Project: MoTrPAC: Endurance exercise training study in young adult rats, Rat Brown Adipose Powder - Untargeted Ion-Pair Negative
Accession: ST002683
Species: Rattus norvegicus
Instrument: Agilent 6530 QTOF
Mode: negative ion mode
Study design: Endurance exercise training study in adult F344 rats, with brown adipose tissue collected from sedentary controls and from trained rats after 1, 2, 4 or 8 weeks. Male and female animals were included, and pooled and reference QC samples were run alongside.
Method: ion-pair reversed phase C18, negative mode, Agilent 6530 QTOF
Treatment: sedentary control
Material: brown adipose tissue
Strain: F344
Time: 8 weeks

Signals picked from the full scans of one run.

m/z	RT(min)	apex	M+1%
560.948	7.56	2.2e3	-
296.185	7.58	5.5e3	-
490.987	7.58	4.5e3	-
408.986	7.58	4.4e3	-
572.989	7.58	4.0e3	-
332.998	7.58	3.5e3	-
432.113	7.58	3.2e3	-
654.991	7.58	2.2e3	-
114.935	7.58	2.1e3	-
628.983	7.58	2.1e3	-
316.980	7.59	7.3e3	-
415.002	7.59	4.3e3	-
393.018	7.59	3.3e3	-
236.972	7.61	7.9e3	-
131.946	7.61	4.1e3	-
434.952	7.61	4.1e3	-
115.922	7.63	6.5e3	-
456.995	7.63	5.5e3	24
383.984	7.63	4.5e3	-
343.970	7.63	3.5e3	-
292.990	7.63	3.1e3	-
426.022	7.63	2.6e3	-
465.987	7.63	2.5e3	-
464.016	7.63	2.4e3	-
368.976	7.63	2.2e3	-
201.999	7.63	2.1e3	-
143.992	7.64	1.0e4	-
480.986	7.64	8.6e3	-
372.171	7.64	5.4e3	-
556.975	7.64	4.1e3	-
199.024	7.64	3.9e3	-
511.019	7.64	3.3e3	-
173.014	7.64	3.0e3	-
261.030	7.64	2.9e3	-
604.974	7.64	2.8e3	44
390.002	7.64	2.5e3	-
277.181	7.64	2.5e3	-
680.961	7.64	2.4e3	-
484.978	7.64	2.4e3	-
320.965	7.64	2.3e3	-
445.009	7.64	2.2e3	-
119.036	7.64	2.2e3	-
364.962	7.64	2.2e3	-
485.961	7.64	2.2e3	-
558.957	7.64	2.1e3	-
374.993	7.66	9.2e3	13
223.021	7.66	6.1e3	-
440.967	7.66	4.8e3	33
334.980	7.66	4.2e3	-
482.986	7.66	4.1e3	-
319.955	7.66	3.0e3	-
368.153	7.66	2.7e3	-
536.176	7.66	2.5e3	-
201.907	7.66	2.3e3	-
387.026	7.68	1.0e4	-
498.985	7.68	8.5e3	-
296.186	7.68	7.1e3	-
425.974	7.68	5.0e3	-
176.989	7.68	4.3e3	-
392.968	7.68	3.4e3	-
622.976	7.68	3.2e3	-
483.963	7.68	3.1e3	-
306.050	7.69	5.4e3	-
454.174	7.69	5.0e3	-
358.951	7.69	4.9e3	-
299.160	7.69	3.6e3	-
117.929	7.69	3.6e3	-
318.976	7.69	3.3e3	-
378.188	7.69	3.1e3	-
382.987	7.69	3.0e3	-
215.922	7.69	2.6e3	-
501.959	7.69	2.5e3	-
628.992	7.69	2.4e3	-
188.019	7.69	2.2e3	-
587.004	7.71	5.6e3	-
390.144	7.71	4.7e3	-
347.013	7.71	4.6e3	-
546.990	7.71	3.4e3	41
562.984	7.71	3.3e3	36
382.013	7.71	3.0e3	-
343.032	7.71	3.0e3	-
464.992	7.71	2.9e3	-
103.041	7.71	2.4e3	-
375.145	7.71	2.2e3	-
472.147	7.71	2.2e3	-
469.030	7.73	5.2e3	-
522.969	7.73	5.2e3	-
489.023	7.73	3.0e3	-
409.994	7.73	2.9e3	44
392.139	7.73	2.5e3	-
185.044	7.73	2.5e3	-
401.957	7.73	2.3e3	-
356.992	7.73	2.2e3	-
375.149	7.73	2.2e3	-
402.972	7.73	2.2e3	-
640.947	7.73	2.1e3	-
507.978	7.74	4.1e3	-
407.019	7.74	3.8e3	-
540.971	7.74	3.5e3	45
457.149	7.74	2.9e3	-
363.009	7.76	3.3e3	-
438.990	7.76	3.2e3	-
210.009	7.76	2.7e3	-
219.979	7.78	9.3e3	-
343.999	7.78	4.7e3	-
222.953	7.78	3.0e3	-
276.942	7.79	5.1e3	-
301.982	7.79	4.2e3	-
285.933	7.79	2.7e3	-
430.967	7.79	2.3e3	-
348.965	7.79	2.1e3	-
282.959	7.81	3.8e3	-
250.994	7.81	2.4e3	-
253.969	7.83	6.2e3	-
168.991	7.83	4.6e3	-
200.955	7.83	4.5e3	-
360.972	7.83	4.1e3	-
279.916	7.83	2.7e3	-
338.990	7.83	2.4e3	-
583.059	7.86	5.3e3	-
599.986	7.86	3.0e3	-
515.009	7.88	9.9e3	-
96.970	7.88	7.8e3	-
861.027	7.88	5.7e3	29
511.039	7.88	4.5e3	-
442.985	7.88	2.6e3	-
526.924	7.88	2.4e3	-
536.990	7.88	2.3e3	-
268.917	7.88	2.1e3	-
429.989	7.89	9.8e3	-
386.024	7.89	9.1e3	-
839.040	7.89	8.0e3	30
1009.048	7.89	7.3e3	33
503.000	7.89	6.5e3	21
78.960	7.89	6.1e3	-
441.946	7.89	5.1e3	-
1100.041	7.89	4.7e3	28
505.975	7.89	4.4e3	-
691.028	7.89	4.3e3	-
483.992	7.89	4.3e3	28
1163.079	7.89	4.1e3	39
685.014	7.89	3.9e3	-
509.017	7.89	3.8e3	28
1185.056	7.89	3.8e3	46
767.022	7.89	3.3e3	-
1031.028	7.89	3.1e3	40
508.949	7.89	3.1e3	24
745.033	7.89	2.7e3	-
527.960	7.89	2.5e3	-
511.992	7.89	2.5e3	-
520.973	7.89	2.4e3	-
842.055	7.89	2.3e3	-
504.939	7.89	2.1e3	-
423.971	7.91	1.0e4	-
486.968	7.91	8.5e3	15
748.006	7.91	6.9e3	25
438.971	7.91	6.0e3	24
481.017	7.91	4.3e3	19
280.024	7.91	4.3e3	-
302.003	7.91	3.7e3	-
524.981	7.91	3.6e3	-
1094.025	7.91	3.6e3	39
769.988	7.91	3.5e3	-
789.004	7.91	3.0e3	-
211.002	7.91	2.5e3	-
706.993	7.91	2.5e3	-
765.979	7.91	2.3e3	-
523.949	7.91	2.2e3	-
832.984	7.93	3.1e3	-
492.984	7.94	9.8e3	15
571.945	7.94	2.8e3	-
219.963	7.99	5.0e3	-
708.019	7.99	4.5e3	27
298.986	7.99	4.1e3	-
141.007	7.99	3.6e3	-
516.959	7.99	3.1e3	-
1019.051	7.99	2.6e3	-
1041.033	7.99	2.2e3	-
434.041	8.01	4.7e3	-
1034.061	8.01	3.8e3	41
380.983	8.01	3.8e3	-
447.949	8.01	3.1e3	-
453.968	8.01	2.8e3	-
1056.042	8.01	2.8e3	59
795.974	8.01	2.6e3	-
801.991	8.01	2.6e3	-
1049.071	8.01	2.6e3	-
130.935	8.01	2.6e3	-
1087.024	8.01	2.3e3	-
368.996	8.03	7.7e3	14
1043.059	8.03	7.5e3	44
446.935	8.03	6.7e3	-
1102.032	8.03	6.3e3	61
810.983	8.03	5.0e3	39
1065.042	8.03	4.7e3	-
444.982	8.03	4.3e3	-
1084.068	8.03	3.0e3	68
980.949	8.03	2.9e3	-
1065.577	8.03	2.7e3	35
516.998	8.03	2.5e3	-
